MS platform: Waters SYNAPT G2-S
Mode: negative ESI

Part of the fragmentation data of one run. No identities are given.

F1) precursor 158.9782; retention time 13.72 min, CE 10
120.0073 (999)

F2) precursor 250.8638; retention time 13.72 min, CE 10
152.9733 (695)
158.0689 (999)
171.0688 (630)

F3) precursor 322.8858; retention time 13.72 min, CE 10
86.9751 (114)
102.9306 (62)
102.9345 (60)
104.9287 (215)
130.9656 (714)
131.0650 (82)
174.9559 (999)
183.0168 (64)
185.0587 (68)
198.2500 (81)
232.8920 (323)
234.8934 (105)
236.8881 (82)
278.8779 (105)

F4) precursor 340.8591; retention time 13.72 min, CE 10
102.9332 (999)
118.8932 (415)
119.9249 (268)
120.8915 (294)
146.9238 (530)
162.8829 (252)
164.8770 (389)
166.9081 (200)
180.8525 (174)
182.0760 (252)
206.8745 (594)
208.8704 (305)
210.8512 (368)
213.0649 (179)

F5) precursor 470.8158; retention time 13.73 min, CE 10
104.9302 (254)
130.9646 (252)
130.9696 (258)
172.8789 (116)
174.9564 (999)
174.9714 (180)
204.8977 (173)
232.8935 (421)
276.8824 (148)
276.8923 (270)
280.8839 (197)
290.8236 (128)
320.8915 (114)
322.8899 (262)

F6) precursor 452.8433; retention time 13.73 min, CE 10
130.9658 (487)
131.9760 (39)
174.9548 (632)
174.9598 (217)
175.8598 (32)
202.9160 (31)
278.8479 (38)
290.8484 (32)
300.8337 (42)
304.9139 (999)
305.9186 (32)
307.9187 (31)
352.1349 (43)
373.1135 (53)

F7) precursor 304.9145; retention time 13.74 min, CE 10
86.9768 (110)
86.9807 (76)
102.9714 (126)
130.9668 (822)
136.1249 (106)
146.9604 (114)
174.9561 (999)
174.9626 (204)
176.9476 (65)
196.9180 (98)
216.9964 (73)
243.8998 (104)
257.1291 (68)
304.9128 (181)

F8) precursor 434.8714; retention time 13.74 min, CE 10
86.9788 (129)
102.9698 (184)
114.9878 (91)
130.9662 (404)
141.8668 (91)
174.9561 (592)
202.9179 (239)
264.9312 (104)
304.9136 (999)
305.9258 (113)
328.7950 (137)
355.8172 (91)
418.8424 (93)
434.8731 (115)

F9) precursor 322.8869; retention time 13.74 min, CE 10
102.9328 (530)
104.9273 (441)
130.9295 (199)
130.9653 (648)
134.9065 (159)
146.9641 (390)
148.8965 (199)
174.9539 (999)
174.9608 (614)
186.8890 (370)
234.8860 (235)
266.0959 (177)
278.8835 (163)
322.8846 (177)

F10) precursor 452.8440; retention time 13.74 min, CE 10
130.9670 (277)
174.9555 (750)
174.9649 (105)
202.9187 (51)
243.8221 (56)
271.9097 (85)
274.8517 (56)
304.9142 (999)
316.8472 (66)
319.8962 (56)
320.8268 (61)
323.8635 (59)
378.8434 (84)
392.8275 (70)

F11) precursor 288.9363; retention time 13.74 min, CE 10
130.9686 (274)
156.8681 (226)
158.1205 (386)
158.8043 (226)
160.9732 (548)
174.9570 (999)
206.0528 (403)
217.7953 (242)
246.2628 (242)

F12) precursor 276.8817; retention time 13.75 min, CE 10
116.9045 (999)
147.8978 (666)
156.8941 (666)
200.1473 (728)
202.9165 (437)
222.7565 (415)
252.0493 (687)

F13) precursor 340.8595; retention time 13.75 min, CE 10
75.9726 (190)
102.9328 (148)
116.8787 (106)
120.8867 (106)
146.9261 (999)
162.8863 (345)
178.9350 (190)
190.9285 (148)
203.8540 (204)
206.8738 (232)
206.9225 (239)
287.8036 (141)

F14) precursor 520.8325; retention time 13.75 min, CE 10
130.9701 (263)
174.9555 (965)
250.9158 (217)
264.9187 (335)
275.9898 (650)
304.9173 (999)
304.9261 (215)
305.9162 (525)
348.8339 (223)
391.9962 (453)
438.8524 (282)
456.7970 (243)
460.0606 (223)
520.8328 (302)

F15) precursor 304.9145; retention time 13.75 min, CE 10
86.9759 (42)
130.9666 (845)
145.9104 (87)
146.9605 (110)
148.1865 (139)
159.9758 (68)
174.9548 (999)
180.8667 (35)
202.9243 (35)
212.8767 (132)
214.8046 (78)
259.8920 (113)
260.9261 (73)
304.9120 (197)

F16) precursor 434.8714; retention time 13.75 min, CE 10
89.8918 (287)
130.9683 (506)
170.0732 (322)
174.9544 (821)
178.9788 (280)
210.8840 (246)
249.1465 (445)
260.9347 (287)
262.7579 (540)
294.1215 (315)
304.9101 (999)
333.7964 (329)
360.1706 (274)
394.9859 (253)

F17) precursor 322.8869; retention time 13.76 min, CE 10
84.9603 (103)
86.9751 (154)
102.9316 (420)
146.9560 (81)
156.0434 (175)
169.8594 (90)
170.1878 (98)
174.0018 (180)
174.9551 (999)
178.9479 (175)
184.0153 (244)
184.1334 (81)
217.8797 (94)
232.8887 (163)

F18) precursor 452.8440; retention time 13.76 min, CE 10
130.9691 (132)
174.9551 (999)
182.9406 (132)
199.8662 (96)
229.8300 (110)
265.1244 (287)
273.8409 (274)
293.7371 (260)
304.9118 (324)
305.9171 (237)
306.1228 (105)
306.7000 (119)
364.7649 (146)
365.1217 (105)

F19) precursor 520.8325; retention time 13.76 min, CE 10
130.9673 (999)
157.0804 (376)
174.9534 (976)
180.0567 (317)
212.8553 (294)
215.8355 (540)
288.8204 (411)
300.9056 (529)
304.9167 (814)
306.9230 (447)
389.1335 (270)
443.0187 (576)
446.8229 (764)
454.7430 (411)

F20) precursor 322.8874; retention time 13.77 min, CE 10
96.9605 (248)
102.9330 (999)
102.9370 (211)
130.9687 (749)
141.8647 (487)
174.9574 (237)
190.8923 (399)
208.8748 (624)
232.8950 (387)
234.8646 (312)
235.8660 (237)
247.1307 (200)
265.0425 (237)
280.8541 (749)

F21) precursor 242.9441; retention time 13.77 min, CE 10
104.9274 (666)
149.8990 (943)
200.8779 (999)
225.8701 (888)

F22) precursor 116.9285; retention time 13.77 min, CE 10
68.7822 (624)
116.9275 (999)

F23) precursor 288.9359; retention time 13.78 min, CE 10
168.0573 (782)
208.8638 (565)
243.8782 (999)

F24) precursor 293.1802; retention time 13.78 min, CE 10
86.9777 (295)
96.9582 (196)
166.0616 (469)
183.0108 (249)
226.9647 (151)
238.0950 (204)
245.7674 (106)
246.7833 (234)
248.1245 (113)
249.8999 (446)
252.8679 (159)
261.7592 (280)
278.0649 (113)
293.1773 (999)

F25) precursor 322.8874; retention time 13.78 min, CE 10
101.9504 (363)
102.9498 (558)
120.9061 (285)
130.9271 (636)
130.9630 (636)
146.9657 (506)
173.8900 (999)
176.9525 (428)
183.0108 (272)
183.0227 (311)
190.8878 (960)
191.9427 (818)
201.9020 (441)
234.8854 (986)

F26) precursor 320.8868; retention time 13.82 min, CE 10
117.9354 (102)
130.9677 (320)
144.9412 (204)
146.9665 (138)
174.9560 (999)
177.9363 (102)
186.0517 (142)
213.0740 (111)
216.8107 (169)
233.8934 (155)
234.8714 (160)
274.0009 (115)
304.8653 (138)
305.8394 (151)

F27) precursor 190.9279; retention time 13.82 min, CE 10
102.9473 (999)
103.5405 (139)
132.9055 (240)
140.5797 (194)
145.5756 (192)
150.9193 (370)

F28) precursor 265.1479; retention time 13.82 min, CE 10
205.0418 (226)
221.8427 (999)
228.7871 (278)
250.8346 (252)
265.1443 (595)

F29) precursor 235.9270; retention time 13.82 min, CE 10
101.9397 (246)
101.9432 (575)
102.9472 (666)
130.9071 (178)
145.9107 (595)
145.9302 (999)
146.9024 (274)
147.8930 (511)
149.9079 (214)
194.9031 (309)
221.8362 (262)

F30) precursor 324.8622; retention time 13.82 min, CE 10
130.9696 (436)
136.9065 (618)
207.8529 (708)
212.9775 (999)
278.8599 (418)
292.7876 (418)
306.8189 (400)
306.8533 (545)
